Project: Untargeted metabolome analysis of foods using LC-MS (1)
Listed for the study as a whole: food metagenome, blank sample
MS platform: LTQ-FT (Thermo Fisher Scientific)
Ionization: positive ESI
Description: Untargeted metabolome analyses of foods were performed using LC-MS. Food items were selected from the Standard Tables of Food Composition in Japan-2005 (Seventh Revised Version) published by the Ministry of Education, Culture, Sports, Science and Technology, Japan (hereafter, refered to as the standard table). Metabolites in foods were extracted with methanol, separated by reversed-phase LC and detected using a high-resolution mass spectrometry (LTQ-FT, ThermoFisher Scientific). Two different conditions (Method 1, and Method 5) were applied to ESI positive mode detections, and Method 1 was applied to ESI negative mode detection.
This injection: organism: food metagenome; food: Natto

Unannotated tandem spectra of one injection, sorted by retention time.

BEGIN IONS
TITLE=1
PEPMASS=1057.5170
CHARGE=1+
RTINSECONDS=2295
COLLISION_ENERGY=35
869.3828 100
940.3608 92
852.5044 73
923.4873 58
851.4268 57
1039.4564 47
922.4241 32
834.5946 28
484.3225 25
835.3870 24
906.4366 19
752.4071 19
770.3629 15
905.3199 15
END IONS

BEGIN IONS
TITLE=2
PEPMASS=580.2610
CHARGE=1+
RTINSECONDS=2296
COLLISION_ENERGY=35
449.2198 100
431.1814 32
562.2631 24
450.2825 20
403.1969 18
302.1801 13
421.1848 12
433.2177 10
432.1982 9
534.3273 8
415.2341 7
467.2465 7
404.2233 7
385.2783 6
END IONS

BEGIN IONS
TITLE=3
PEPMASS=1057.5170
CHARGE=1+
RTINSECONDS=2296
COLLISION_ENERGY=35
852.4275 100
940.3630 93
869.3851 86
923.3867 66
941.4861 48
870.4570 45
851.3958 39
1040.4813 37
1039.5251 35
853.3882 34
484.3049 32
835.3352 30
922.4106 28
924.5303 27
END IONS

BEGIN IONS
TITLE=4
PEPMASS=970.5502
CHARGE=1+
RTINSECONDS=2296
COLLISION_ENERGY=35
430.3637 100
853.4756 90
952.5095 56
541.3726 55
725.3508 52
758.3167 47
742.3631 39
708.2965 27
835.5516 27
953.4141 18
690.3305 15
680.1264 15
543.4024 13
707.4161 12
END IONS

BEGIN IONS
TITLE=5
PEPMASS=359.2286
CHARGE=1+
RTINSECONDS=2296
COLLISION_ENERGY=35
228.0211 100
342.1302 47
341.1678 20
246.1060 17
211.0774 7
324.1368 7
END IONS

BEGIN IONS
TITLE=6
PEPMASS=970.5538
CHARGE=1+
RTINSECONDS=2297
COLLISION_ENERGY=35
430.3257 100
853.4483 72
541.3123 47
952.5383 43
758.4300 40
725.4573 40
742.3221 29
953.4693 21
835.4131 17
708.3552 16
543.4570 16
707.2517 14
690.2299 14
513.1385 12
END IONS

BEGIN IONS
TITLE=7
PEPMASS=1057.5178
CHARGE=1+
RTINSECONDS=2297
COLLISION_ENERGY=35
852.4019 100
941.4568 96
870.4979 66
853.3750 62
923.4772 50
924.4418 47
1040.5773 46
869.3945 44
940.4146 36
835.4771 31
753.3690 22
851.3828 22
484.2952 19
836.4598 18
END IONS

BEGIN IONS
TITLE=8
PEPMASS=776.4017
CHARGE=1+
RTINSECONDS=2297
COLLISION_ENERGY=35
758.4579 100
645.4217 68
627.3600 47
757.5610 46
550.3262 40
549.2354 37
532.3546 24
740.4955 18
443.3116 15
435.2704 15
626.4017 14
531.3521 13
609.3027 11
514.2410 11
END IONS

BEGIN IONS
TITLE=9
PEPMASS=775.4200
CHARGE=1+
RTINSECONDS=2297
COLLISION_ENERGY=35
757.3332 100
549.3580 70
758.4969 44
594.2281 39
531.2824 29
644.3162 29
576.2975 23
626.2355 21
739.4522 16
418.1751 15
532.3304 13
400.1744 11
557.3542 10
443.2578 9
END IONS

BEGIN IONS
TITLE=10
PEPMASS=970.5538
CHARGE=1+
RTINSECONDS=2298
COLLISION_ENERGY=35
430.3028 100
853.4872 98
952.4837 56
541.3466 55
758.3820 38
725.4507 32
742.4848 30
953.5630 22
708.3204 20
835.4810 19
690.3268 14
707.3492 14
836.4098 13
524.3574 12
END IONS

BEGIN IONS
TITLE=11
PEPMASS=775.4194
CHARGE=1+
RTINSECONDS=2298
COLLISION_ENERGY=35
757.4106 100
549.2446 71
758.4908 38
576.2653 27
594.2892 27
644.2394 25
531.2482 23
532.3293 18
626.4544 17
627.3054 14
739.4523 13
740.4235 12
662.4019 11
557.2336 10
END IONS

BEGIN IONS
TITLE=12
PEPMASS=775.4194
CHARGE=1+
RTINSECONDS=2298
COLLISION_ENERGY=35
758.3941 100
645.3304 51
627.3940 47
549.2952 43
550.2489 36
757.4244 34
532.3569 28
443.2639 17
626.3165 15
740.4246 15
558.2667 13
644.4261 12
531.2278 12
759.4568 10
END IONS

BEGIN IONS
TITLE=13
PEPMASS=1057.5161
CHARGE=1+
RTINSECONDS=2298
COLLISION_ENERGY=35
852.4169 100
869.3773 92
940.4451 74
923.4576 68
941.4860 60
870.4696 56
1040.4792 52
851.4532 47
853.4445 45
924.3993 36
1039.4623 34
835.3778 29
753.5254 23
484.3774 23
END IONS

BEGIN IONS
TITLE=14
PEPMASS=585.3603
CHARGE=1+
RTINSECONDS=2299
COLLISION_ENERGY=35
468.3522 100
397.2044 63
450.3389 31
298.2653 27
567.4905 27
369.2679 17
549.4545 10
566.8091 9
379.2148 8
296.1971 5
440.3264 5
575.8871 4
END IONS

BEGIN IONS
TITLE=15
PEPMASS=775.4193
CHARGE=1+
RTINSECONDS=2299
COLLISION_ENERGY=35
757.3681 100
549.2360 68
576.2774 36
758.3835 35
594.3013 33
644.3251 26
531.3223 19
626.2508 17
739.3446 15
627.3512 14
532.3871 13
662.5409 13
609.4339 11
608.3140 10
END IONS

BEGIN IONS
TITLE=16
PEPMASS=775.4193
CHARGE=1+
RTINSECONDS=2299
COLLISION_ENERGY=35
758.4373 100
645.3411 51
627.3396 44
757.6353 38
550.2770 35
549.2217 34
532.4014 23
531.4604 18
740.3568 17
443.3340 14
435.3882 13
558.3622 13
626.2612 11
644.2993 10
END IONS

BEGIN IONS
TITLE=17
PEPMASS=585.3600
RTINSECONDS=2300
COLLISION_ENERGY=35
468.2713 100
397.2667 87
450.3060 36
567.4902 29
298.1681 25
369.2807 18
379.2249 12
549.5021 9
440.3929 8
296.2069 8
371.2755 6
575.4943 5
367.2004 5
370.3480 4
END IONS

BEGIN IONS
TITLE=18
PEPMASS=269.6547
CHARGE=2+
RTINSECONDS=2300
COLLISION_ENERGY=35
391.2928 100
261.2161 59
441.3058 47
120.0065 28
392.4009 16
245.1321 8
246.6383 8
276.1654 6
252.0744 5
442.3716 5
166.0790 5
373.3609 5
294.1754 5
END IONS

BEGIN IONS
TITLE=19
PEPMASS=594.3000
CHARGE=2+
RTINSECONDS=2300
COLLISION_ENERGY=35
463.3275 100
925.5388 9
576.4847 5
756.1761 4
746.3981 4
END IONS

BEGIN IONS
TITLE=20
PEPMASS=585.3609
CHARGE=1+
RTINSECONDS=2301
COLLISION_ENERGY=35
468.2819 100
397.3092 81
450.3052 39
298.2684 27
567.4222 26
369.2257 19
379.2831 11
440.2338 9
549.3662 9
296.1703 7
575.5922 5
353.1503 5
539.4261 4
486.4168 4
END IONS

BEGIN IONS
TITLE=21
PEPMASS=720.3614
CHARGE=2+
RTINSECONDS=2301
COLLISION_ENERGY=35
1130.5017 100
1113.5826 35
1131.5134 21
702.5869 20
1112.8185 20
1255.6736 20
1017.5413 16
1114.5339 15
628.4144 15
956.6223 14
966.3706 14
967.3247 13
310.2228 12
701.5754 10
END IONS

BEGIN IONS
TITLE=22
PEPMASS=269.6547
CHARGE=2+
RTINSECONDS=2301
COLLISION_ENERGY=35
391.2751 100
261.0754 50
441.3228 38
119.9072 33
392.3808 17
276.2227 12
261.7044 11
373.3186 9
442.3846 7
294.2847 7
245.0293 7
166.0731 5
246.5496 5
252.1581 4
END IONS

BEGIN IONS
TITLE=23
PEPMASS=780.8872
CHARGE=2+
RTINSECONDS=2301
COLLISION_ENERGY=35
1085.6089 100
1084.5824 78
649.6206 61
715.3762 46
600.1678 41
543.2376 40
1199.6733 32
1198.6517 30
763.5101 20
873.5081 19
706.5638 17
476.3582 16
771.8823 14
988.5723 14
END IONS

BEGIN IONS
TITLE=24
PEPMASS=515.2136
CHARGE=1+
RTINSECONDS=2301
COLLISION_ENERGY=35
334.0667 100
497.2881 61
306.1570 41
451.2024 25
293.1110 25
204.9559 23
311.1626 21
479.1738 17
496.6869 11
316.0168 11
288.2095 9
329.1705 7
506.0303 6
469.1711 6
END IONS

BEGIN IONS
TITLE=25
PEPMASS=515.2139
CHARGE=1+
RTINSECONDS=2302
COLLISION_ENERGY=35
334.1703 100
497.1740 64
306.2173 34
311.0470 27
204.9622 22
451.1996 21
293.1611 19
479.2235 15
315.9546 11
288.0096 8
329.2057 7
317.1241 5
177.0269 5
469.2694 4
END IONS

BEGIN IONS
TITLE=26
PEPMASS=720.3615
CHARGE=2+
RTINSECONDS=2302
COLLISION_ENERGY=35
1130.4243 100
1113.5608 50
1131.5840 26
1255.7677 23
310.2496 23
1017.5169 21
966.6008 20
1000.2944 18
1112.7156 17
628.3070 17
702.4637 16
570.3379 16
1114.6858 15
701.3605 14
END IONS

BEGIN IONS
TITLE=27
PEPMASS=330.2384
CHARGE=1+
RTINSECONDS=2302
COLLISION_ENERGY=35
199.0194 100
213.1153 40
320.7790 32
216.8883 24
294.1932 24
285.2650 21
170.9481 20
315.3516 18
233.0996 9
297.2293 9
253.1081 7
260.0214 7
153.0408 6
243.1422 6
END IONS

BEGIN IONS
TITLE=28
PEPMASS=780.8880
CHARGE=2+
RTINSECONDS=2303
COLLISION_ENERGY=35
1085.5856 100
1086.6108 52
543.3251 40
600.3018 37
649.8558 24
1199.6763 23
873.4410 23
763.7241 21
715.2589 20
1084.5737 17
1200.7080 14
600.9727 13
759.5838 13
715.9656 12
END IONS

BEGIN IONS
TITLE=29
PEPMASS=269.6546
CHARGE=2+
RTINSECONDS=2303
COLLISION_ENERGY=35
391.3045 100
441.2853 53
261.0813 50
119.9992 31
392.3604 14
246.5996 13
261.7421 12
442.2768 9
245.1131 8
165.9928 7
373.3125 6
276.2280 6
END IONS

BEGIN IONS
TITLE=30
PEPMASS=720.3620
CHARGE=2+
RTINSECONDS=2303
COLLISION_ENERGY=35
1130.5543 100
1113.5193 42
310.2474 22
1131.5624 21
1017.4379 21
628.3878 20
702.3575 19
663.9315 17
1112.6450 16
570.3935 15
966.3177 14
956.6060 14
1255.6415 12
967.1431 11
END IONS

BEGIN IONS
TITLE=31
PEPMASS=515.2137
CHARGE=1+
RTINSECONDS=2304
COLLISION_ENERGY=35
334.1015 100
497.2552 58
204.9755 26
306.1625 26
451.2510 23
293.2170 20
311.0969 17
479.1570 16
315.9948 10
288.0799 9
469.1044 7
177.1223 7
496.5381 6
329.2449 5
END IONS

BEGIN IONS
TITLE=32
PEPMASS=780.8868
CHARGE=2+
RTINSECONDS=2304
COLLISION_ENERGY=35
1085.6184 100
1084.7732 48
1199.7039 37
543.3307 37
715.3077 33
649.6064 31
600.4675 25
762.6089 23
763.7086 19
873.6028 18
476.3152 14
759.3646 14
1198.8009 13
706.7066 12
END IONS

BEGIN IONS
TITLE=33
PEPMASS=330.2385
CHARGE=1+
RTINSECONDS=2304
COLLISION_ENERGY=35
199.0336 100
212.9610 55
171.1496 14
312.3201 11
321.0806 5
185.0782 4
END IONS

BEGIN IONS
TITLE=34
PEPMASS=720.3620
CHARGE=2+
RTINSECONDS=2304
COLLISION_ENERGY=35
1130.5033 100
1131.5167 55
1113.5598 53
310.2054 30
628.6505 27
1017.4363 26
1112.6626 26
1000.4356 22
703.1235 20
1114.6079 20
956.5454 17
1255.6405 17
570.3918 15
664.1711 15
END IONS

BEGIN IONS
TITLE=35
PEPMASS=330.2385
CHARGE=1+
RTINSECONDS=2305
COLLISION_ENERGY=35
199.0959 100
213.1003 54
171.1184 11
312.2640 6
185.0437 6
END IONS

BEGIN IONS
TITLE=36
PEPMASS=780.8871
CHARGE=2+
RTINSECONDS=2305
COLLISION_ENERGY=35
1085.6180 100
543.2651 37
649.7231 34
1199.7148 34
715.2678 32
600.3914 31
1084.8904 29
873.4368 22
763.6702 20
706.5882 15
1198.7654 14
688.3454 14
988.7167 11
263.1493 11
END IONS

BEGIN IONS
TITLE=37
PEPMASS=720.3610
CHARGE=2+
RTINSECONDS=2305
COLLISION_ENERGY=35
1130.5073 100
1113.5555 53
1131.5610 47
628.5554 31
1017.5334 26
1112.5767 20
1255.6204 18
1000.4099 17
1114.5880 17
570.4383 16
702.7529 15
711.6572 14
966.8635 14
310.2125 14
END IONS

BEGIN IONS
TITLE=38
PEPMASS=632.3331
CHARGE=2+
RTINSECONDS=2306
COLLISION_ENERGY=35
851.5251 100
522.6592 69
852.5869 24
614.5547 13
964.3474 11
413.2972 9
523.4460 8
483.0938 7
299.1432 7
622.6949 7
367.3251 6
300.1075 5
385.2518 5
613.6489 5
END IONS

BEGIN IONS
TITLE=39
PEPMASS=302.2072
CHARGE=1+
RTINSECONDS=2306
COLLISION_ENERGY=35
171.0640 100
257.2367 44
285.2232 28
131.9034 25
189.1426 19
284.0297 16
142.1288 14
143.1151 14
239.1169 9
256.1233 5
156.1127 4
157.0609 4
END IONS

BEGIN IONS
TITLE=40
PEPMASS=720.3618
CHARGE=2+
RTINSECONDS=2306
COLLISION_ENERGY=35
1130.5286 100
1131.4929 39
1113.5500 38
310.2531 21
1017.4516 21
1112.7352 19
628.4909 19
1114.5857 17
1000.4479 15
702.6005 14
570.3584 14
956.5806 13
853.3784 12
711.6746 11
END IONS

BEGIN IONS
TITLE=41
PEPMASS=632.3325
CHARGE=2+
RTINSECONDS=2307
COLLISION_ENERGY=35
522.6089 100
851.4941 91
852.6028 19
614.4885 12
613.5489 11
566.1974 9
523.5175 9
964.4885 9
413.2425 8
367.2531 7
622.6270 7
513.5121 7
298.9698 6
300.0427 6
END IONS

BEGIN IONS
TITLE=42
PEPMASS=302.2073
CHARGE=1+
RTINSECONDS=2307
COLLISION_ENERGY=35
170.9758 100
143.0652 35
257.2906 34
285.2889 34
131.9441 27
284.1015 26
141.9956 22
189.1824 20
239.1051 14
256.1525 12
156.1539 11
157.0414 9
273.9460 5
292.7605 4
END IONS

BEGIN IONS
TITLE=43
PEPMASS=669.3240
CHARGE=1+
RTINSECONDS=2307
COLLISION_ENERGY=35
488.3683 100
651.3499 67
460.4033 50
499.3594 49
442.3358 28
623.4518 21
375.2322 21
538.1866 15
556.2453 13
443.2396 12
318.1370 8
261.2110 8
606.2073 8
660.1424 7
END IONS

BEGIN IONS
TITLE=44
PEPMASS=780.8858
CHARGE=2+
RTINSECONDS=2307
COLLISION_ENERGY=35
1086.5665 100
1085.5935 99
543.6238 68
600.5706 47
650.6603 30
715.8310 28
1200.6857 27
1087.6211 25
707.2179 24
873.5970 23
476.2744 22
1199.5955 21
649.8555 21
773.1319 16
END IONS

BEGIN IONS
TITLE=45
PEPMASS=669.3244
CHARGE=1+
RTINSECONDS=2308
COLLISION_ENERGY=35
488.3387 100
651.3241 59
499.3356 43
442.1837 32
460.2384 32
375.0546 21
623.4024 19
538.3511 10
318.1618 10
443.2441 9
659.7703 7
606.2258 7
415.2809 7
346.9713 7
END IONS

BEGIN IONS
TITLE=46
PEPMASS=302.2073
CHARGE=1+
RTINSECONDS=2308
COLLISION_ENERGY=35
171.0414 100
189.1153 31
257.2134 30
285.2657 27
131.9822 23
142.0287 20
284.0911 20
143.0699 12
239.1753 8
256.0216 7
156.1422 6
157.0318 4
END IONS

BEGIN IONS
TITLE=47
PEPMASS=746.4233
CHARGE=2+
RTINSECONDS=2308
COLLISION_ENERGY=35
773.5142 100
719.5841 81
886.5872 76
1032.6011 73
1014.6226 72
737.3699 64
460.3788 54
1258.6276 42
729.0700 41
621.5533 39
1145.6648 35
728.4145 31
1033.5701 29
887.6907 28
END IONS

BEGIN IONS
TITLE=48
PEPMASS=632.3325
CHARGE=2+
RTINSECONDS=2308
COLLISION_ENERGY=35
522.5544 100
851.4996 88
852.5535 26
523.4547 14
614.4567 13
613.5598 12
622.6380 11
964.5872 9
566.6186 9
385.3312 8
565.8259 7
412.1860 7
513.6197 6
300.0777 6
END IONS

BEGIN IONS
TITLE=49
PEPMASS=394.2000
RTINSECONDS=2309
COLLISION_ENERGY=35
229.0574 100
376.1024 33
383.4723 19
165.8660 11
275.2336 10
377.0821 9
384.9138 9
387.8172 8
331.9922 8
334.3380 8
301.8587 7
221.1607 7
361.7469 6
287.1517 6
END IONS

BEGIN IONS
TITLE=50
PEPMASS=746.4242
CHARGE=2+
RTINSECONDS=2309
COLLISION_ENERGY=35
773.5024 100
1014.6159 96
886.5820 65
1032.5447 63
1258.7273 57
719.5484 51
737.5003 46
460.4221 40
1033.5729 29
1145.5996 29
728.3304 24
1015.6025 24
1259.7777 23
774.4789 21
END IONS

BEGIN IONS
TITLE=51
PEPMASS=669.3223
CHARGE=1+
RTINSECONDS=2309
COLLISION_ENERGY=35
488.2596 100
651.2814 66
499.2712 50
460.2945 44
442.2604 29
375.1514 23
623.4831 21
538.0882 14
556.2608 12
443.2603 11
318.0406 9
606.4727 8
347.2428 7
470.3600 5
END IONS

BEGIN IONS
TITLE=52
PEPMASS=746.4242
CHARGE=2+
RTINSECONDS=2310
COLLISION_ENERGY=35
773.5022 100
719.5970 81
1014.6765 66
886.5300 65
1032.4819 59
737.6633 57
460.3439 48
1015.6428 42
1258.6788 41
728.7650 41
1145.6101 32
774.5055 29
1259.7285 26
621.6772 25
END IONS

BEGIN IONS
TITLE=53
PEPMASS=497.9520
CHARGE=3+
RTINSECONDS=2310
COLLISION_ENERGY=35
621.6268 100
612.6799 37
486.2652 32
665.0906 28
670.2221 14
251.0345 11
655.9551 9
480.4480 8
773.5712 7
223.0562 7
387.3490 6
719.5434 4
END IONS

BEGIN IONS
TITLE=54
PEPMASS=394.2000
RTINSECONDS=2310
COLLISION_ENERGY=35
229.1114 100
281.0012 23
370.8219 12
384.9038 11
247.1841 9
376.1264 9
200.9452 9
165.9693 9
358.6732 6
348.4136 6
369.3298 5
277.1256 5
263.1285 5
384.1169 5
END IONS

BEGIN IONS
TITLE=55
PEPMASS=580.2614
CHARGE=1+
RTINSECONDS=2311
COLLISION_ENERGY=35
449.1787 100
431.1454 47
562.2630 27
403.2010 19
302.1606 14
421.1725 14
433.3001 10
534.3511 9
464.3112 9
385.1873 8
467.2266 8
544.2557 7
243.1045 6
277.2155 6
END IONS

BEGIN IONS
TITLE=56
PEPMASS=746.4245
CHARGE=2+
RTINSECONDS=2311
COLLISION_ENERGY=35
773.4980 100
886.5723 87
1014.5884 80
1032.5305 71
1258.7213 63
719.4523 51
737.6770 50
460.3276 47
701.5302 36
621.4376 35
729.2910 32
1145.5605 31
1033.6924 30
450.2525 26
END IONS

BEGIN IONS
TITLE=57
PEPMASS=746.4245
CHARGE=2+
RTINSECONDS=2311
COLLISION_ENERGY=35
773.4493 100
737.6949 81
1014.6463 80
719.5495 76
1032.5503 70
886.5610 63
460.3508 53
1258.7206 52
1015.5966 41
1259.6471 37
1033.6416 33
720.5476 32
621.4205 31
728.5826 31
END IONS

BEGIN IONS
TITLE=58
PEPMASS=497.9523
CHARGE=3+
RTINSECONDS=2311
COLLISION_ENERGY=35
621.5881 100
612.5916 35
665.0836 26
486.2477 22
251.1419 14
669.9682 10
387.3995 9
656.1512 8
223.1576 6
773.5365 5
480.4240 5
443.8584 4
END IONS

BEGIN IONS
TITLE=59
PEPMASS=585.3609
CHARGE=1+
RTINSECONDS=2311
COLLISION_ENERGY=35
468.2394 100
397.2302 78
450.3153 32
298.2084 31
567.3627 22
469.2917 22
398.3286 18
369.2486 13
451.4182 13
379.2899 11
568.3705 10
440.2967 8
549.4094 8
371.2483 7
END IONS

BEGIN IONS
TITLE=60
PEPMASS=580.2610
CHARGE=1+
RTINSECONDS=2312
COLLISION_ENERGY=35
449.2634 100
431.1808 43
562.3380 25
403.1910 15
421.2563 14
302.1835 13
433.1924 10
544.3069 8
385.1140 7
534.4053 7
415.2991 7
467.4645 6
413.1485 5
243.1359 4
END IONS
